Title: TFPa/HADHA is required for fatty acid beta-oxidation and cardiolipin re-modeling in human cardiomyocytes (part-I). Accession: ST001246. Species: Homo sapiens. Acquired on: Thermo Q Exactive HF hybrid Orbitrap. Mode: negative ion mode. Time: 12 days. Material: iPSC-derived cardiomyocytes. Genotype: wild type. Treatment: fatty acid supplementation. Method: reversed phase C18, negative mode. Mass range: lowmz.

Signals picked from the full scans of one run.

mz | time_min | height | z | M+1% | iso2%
232.0589 | 0.45 | 2.5e5 | - | - | -
221.1180 | 0.45 | 2.1e5 | - | - | -
281.9775 | 0.45 | 1.7e5 | - | - | -
258.0804 | 0.45 | 1.6e5 | - | - | -
144.0193 | 0.45 | 1.6e5 | - | - | -
120.0191 | 0.45 | 1.3e5 | - | - | -
121.0284 | 0.46 | 7.3e5 | - | - | -
172.0395 | 0.46 | 3.1e5 | - | - | -
123.0439 | 0.46 | 2.8e5 | - | - | -
382.1511 | 0.46 | 2.7e5 | - | - | -
111.0188 | 0.46 | 2.0e5 | - | - | -
199.1334 | 0.46 | 1.8e5 | - | - | -
211.0973 | 0.46 | 1.7e5 | - | - | -
146.0349 | 0.46 | 1.7e5 | - | - | -
102.9308 | 0.46 | 1.5e5 | - | - | -
162.0300 | 0.46 | 1.4e5 | - | - | -
153.0548 | 0.46 | 1.3e5 | - | - | -
116.9197 | 0.46 | 1.3e5 | - | - | -
215.0643 | 0.46 | 1.2e5 | - | - | -
163.0326 | 0.46 | 7.7e5 | - | - | -
135.0441 | 0.46 | 2.0e5 | - | - | -
146.0237 | 0.46 | 1.9e5 | - | - | -
158.0351 | 0.46 | 1.2e5 | - | - | -
152.0456 | 0.46 | 1.1e5 | - | - | -
229.0867 | 0.47 | 8.9e5 | 1 | 17 | -
131.0604 | 0.47 | 3.0e5 | - | - | -
129.9746 | 0.47 | 3.0e5 | - | - | -
335.1286 | 0.47 | 3.0e5 | - | - | -
380.0573 | 0.47 | 2.3e5 | - | - | -
157.0510 | 0.47 | 2.3e5 | - | - | -
144.0444 | 0.47 | 2.0e5 | - | - | -
197.0715 | 0.47 | 1.9e5 | - | - | -
208.3511 | 0.47 | 1.2e5 | - | - | -
213.1492 | 0.47 | 1.2e5 | - | - | -
203.0569 | 0.47 | 1.2e5 | - | - | -
215.8988 | 0.47 | 1.1e5 | - | - | -
179.0278 | 0.47 | 1.1e5 | - | - | -
138.0186 | 0.48 | 7.9e5 | - | - | -
232.9752 | 0.48 | 3.4e5 | - | - | -
151.0390 | 0.48 | 1.6e5 | - | - | -
211.2274 | 0.48 | 1.5e5 | - | - | -
212.0934 | 0.48 | 1.5e5 | - | - | -
165.0402 | 0.48 | 1.2e5 | - | - | -
166.9775 | 0.49 | 2.9e5 | - | - | -
330.9999 | 0.49 | 1.3e5 | - | - | -
169.0862 | 0.49 | 1.0e5 | - | - | -
254.9117 | 0.49 | 1.7e5 | - | - | -
215.8959 | 0.49 | 1.2e5 | - | - | -
150.0009 | 0.50 | 5.5e5 | - | - | -
199.0761 | 0.50 | 1.7e5 | - | - | -
316.9845 | 0.50 | 1.4e5 | - | - | -
239.1288 | 0.51 | 5.3e5 | - | - | -
195.1384 | 0.51 | 1.2e5 | - | - | -
116.9713 | 0.52 | 2.6e5 | - | - | -
152.0343 | 0.52 | 1.6e5 | - | - | -
194.9054 | 0.52 | 1.5e5 | - | - | -
171.9461 | 0.52 | 1.0e5 | - | - | -
119.9458 | 0.52 | 3.3e5 | - | - | -
143.1067 | 0.52 | 1.7e5 | - | - | -
211.2297 | 0.52 | 1.4e5 | - | - | -
162.9302 | 0.52 | 1.1e5 | - | - | -
143.9904 | 0.53 | 2.5e5 | - | - | -
365.1185 | 0.53 | 1.7e5 | - | - | -
105.0446 | 0.53 | 1.2e5 | - | - | -
212.0558 | 0.54 | 2.2e5 | - | - | -
212.0968 | 0.54 | 1.3e5 | - | - | -
402.2611 | 0.55 | 6.1e5 | 1 | 20 | -
212.1334 | 0.55 | 5.2e5 | - | - | -
375.2421 | 0.55 | 3.5e5 | 1 | 25 | 47
421.2685 | 0.55 | 1.2e5 | - | - | -
143.9146 | 0.55 | 6.4e5 | - | - | -
185.1111 | 0.55 | 2.5e5 | - | - | -
283.9689 | 0.55 | 1.2e5 | - | - | -
118.9683 | 0.55 | 1.0e5 | - | - | -
321.2073 | 0.56 | 1.5e5 | - | - | -
381.2284 | 0.57 | 6.7e5 | 1 | 23 | -
367.2126 | 0.57 | 2.8e5 | 1 | 21 | -
157.1225 | 0.58 | 9.2e5 | 1 | 7 | -
119.9458 | 0.58 | 4.7e5 | - | - | -
243.9532 | 0.58 | 1.3e5 | - | - | -
273.0923 | 0.59 | 2.5e5 | - | - | -
134.8935 | 0.60 | 9.2e5 | - | - | -
239.0594 | 0.60 | 5.0e5 | - | - | -
136.8906 | 0.60 | 2.8e5 | - | - | -
142.0400 | 0.60 | 1.8e5 | - | - | -
118.9230 | 0.60 | 1.5e5 | - | - | -
223.0279 | 0.60 | 1.0e5 | - | - | -
475.2241 | 0.61 | 1.8e5 | - | - | -
450.1774 | 0.61 | 1.7e5 | - | - | -
547.2551 | 0.61 | 1.4e5 | - | - | -
215.8806 | 0.61 | 1.0e5 | - | - | -
118.0399 | 0.61 | 4.8e5 | 1 | 7 | -
199.1700 | 0.61 | 1.1e5 | - | - | -
212.0934 | 0.62 | 1.8e5 | - | - | -
434.2661 | 0.62 | 1.1e5 | - | - | -
121.9429 | 0.63 | 1.7e5 | - | - | -
160.8411 | 0.63 | 1.2e5 | - | - | -
379.2337 | 0.64 | 1.2e5 | - | - | -
212.1303 | 0.64 | 7.2e5 | 1 | 10 | -
171.1381 | 0.65 | 7.2e5 | - | - | -
344.1354 | 0.65 | 5.6e5 | - | - | -
101.9325 | 0.65 | 4.8e5 | - | - | -
672.1390 | 0.65 | 4.5e5 | - | - | -
139.0059 | 0.65 | 2.9e5 | - | - | -
323.1687 | 0.65 | 2.6e5 | - | - | -
133.0647 | 0.66 | 1.0e6 | - | - | -
184.0427 | 0.66 | 9.6e5 | - | - | -
145.0608 | 0.66 | 9.4e5 | - | - | -
395.2434 | 0.66 | 8.1e5 | - | - | -
234.9755 | 0.66 | 7.4e5 | - | - | -
202.9868 | 0.66 | 6.6e5 | - | - | -
645.1196 | 0.66 | 6.4e5 | - | - | -
173.1035 | 0.66 | 6.2e5 | - | - | -
513.1224 | 0.66 | 5.8e5 | - | - | -
122.0348 | 0.66 | 5.0e5 | - | - | -
456.2032 | 0.66 | 5.0e5 | - | - | -
164.0456 | 0.66 | 4.9e5 | - | - | -
275.1689 | 0.66 | 4.4e5 | - | - | -
115.0537 | 0.66 | 2.8e5 | - | - | -
236.9710 | 0.66 | 2.5e5 | - | - | -
166.9828 | 0.66 | 2.4e5 | - | - | -
188.9710 | 0.66 | 2.3e5 | - | - | -
112.5443 | 0.66 | 1.9e5 | - | - | -
405.3038 | 0.66 | 1.8e5 | - | - | -
158.9381 | 0.67 | 1.0e6 | - | - | -
835.3897 | 0.67 | 1.0e6 | 1 | 48 | -
118.5578 | 0.67 | 9.5e5 | - | - | -
230.0487 | 0.67 | 9.3e5 | - | - | -
256.2363 | 0.67 | 6.5e5 | - | - | -
219.1022 | 0.67 | 6.1e5 | - | - | -
115.0513 | 0.67 | 6.1e5 | - | - | -
131.0450 | 0.67 | 2.9e5 | - | - | -
246.9811 | 0.67 | 2.9e5 | - | - | -
269.0881 | 0.67 | 1.8e5 | - | - | -
112.2932 | 0.67 | 8.9e5 | - | - | -
117.9274 | 0.67 | 7.7e5 | - | - | -
271.2280 | 0.67 | 7.1e5 | - | - | -
358.1514 | 0.67 | 5.2e5 | - | - | -
232.9750 | 0.67 | 5.0e5 | - | - | -
181.0085 | 0.67 | 4.5e5 | - | - | -
112.2956 | 0.67 | 4.3e5 | - | - | -
201.0249 | 0.67 | 3.3e5 | - | - | -
328.9840 | 0.67 | 2.6e5 | - | - | -
112.7927 | 0.67 | 1.9e5 | - | - | -
160.9728 | 0.67 | 1.5e5 | - | - | -
394.2631 | 0.68 | 7.9e5 | 1 | 20 | -
269.2123 | 0.68 | 6.7e5 | - | - | -
183.0115 | 0.68 | 6.1e5 | - | - | -
540.1098 | 0.68 | 4.7e5 | - | - | -
114.9329 | 0.68 | 3.8e5 | - | - | -
171.1018 | 0.68 | 3.7e5 | - | - | -
156.9800 | 0.68 | 2.3e5 | - | - | -
369.1273 | 0.69 | 3.6e5 | - | - | -
212.0196 | 0.70 | 6.7e5 | - | - | -
276.8746 | 0.70 | 1.1e5 | - | - | -
212.1325 | 0.71 | 6.6e5 | - | - | -
123.0552 | 0.72 | 1.2e5 | - | - | -
197.0966 | 0.73 | 7.5e5 | - | - | -
227.2014 | 0.73 | 4.5e5 | - | - | -
225.1492 | 0.73 | 4.3e5 | - | - | -
271.2279 | 0.73 | 3.8e5 | - | - | -
318.9045 | 0.73 | 3.6e5 | - | - | -
407.1877 | 0.73 | 3.4e5 | - | - | -
162.8382 | 0.73 | 2.1e5 | - | - | -
320.9018 | 0.73 | 1.6e5 | - | - | -
428.8739 | 0.73 | 9.0e5 | - | - | -
430.8708 | 0.73 | 8.0e5 | - | - | -
426.8766 | 0.73 | 4.7e5 | - | - | -
488.8951 | 0.73 | 3.2e5 | - | - | -
474.8793 | 0.73 | 2.7e5 | - | - | -
316.9075 | 0.73 | 2.5e5 | - | - | -
476.8765 | 0.73 | 2.1e5 | - | - | -
486.8982 | 0.73 | 1.4e5 | - | - | -
171.1382 | 0.73 | 1.4e5 | - | - | -
205.1231 | 0.73 | 1.3e5 | - | - | -
212.0524 | 0.73 | 1.2e5 | - | - | -
171.9097 | 0.73 | 1.1e5 | - | - | -
139.0390 | 0.75 | 3.2e5 | - | - | -
120.0555 | 0.76 | 4.3e5 | 1 | 7 | -
143.9146 | 0.77 | 7.2e5 | - | - | -
132.0192 | 0.79 | 5.1e5 | 1 | 11 | -
118.0399 | 0.79 | 4.6e5 | - | - | -
116.9333 | 0.79 | 1.5e5 | - | - | -
118.9230 | 0.80 | 1.2e5 | - | - | -
121.0283 | 0.80 | 1.1e5 | - | - | -
212.0557 | 0.81 | 2.1e5 | - | - | -
212.0170 | 0.82 | 6.4e5 | - | - | -
212.0968 | 0.82 | 1.2e5 | - | - | -
127.0001 | 0.82 | 6.7e5 | - | - | -
117.0446 | 0.82 | 1.3e5 | - | - | -
121.9429 | 0.83 | 1.7e5 | - | - | -
325.1843 | 0.85 | 7.0e5 | 1 | 20 | -
208.3530 | 0.85 | 1.3e5 | - | - | -
134.8939 | 0.86 | 6.4e5 | - | - | -
218.0060 | 0.88 | 1.2e5 | - | - | -
211.2299 | 0.88 | 1.1e5 | - | - | -
212.9242 | 0.88 | 1.1e5 | - | - | -
212.0204 | 0.88 | 5.4e5 | - | - | -
118.0398 | 0.88 | 4.6e5 | - | - | -
122.0348 | 0.88 | 2.4e5 | - | - | -
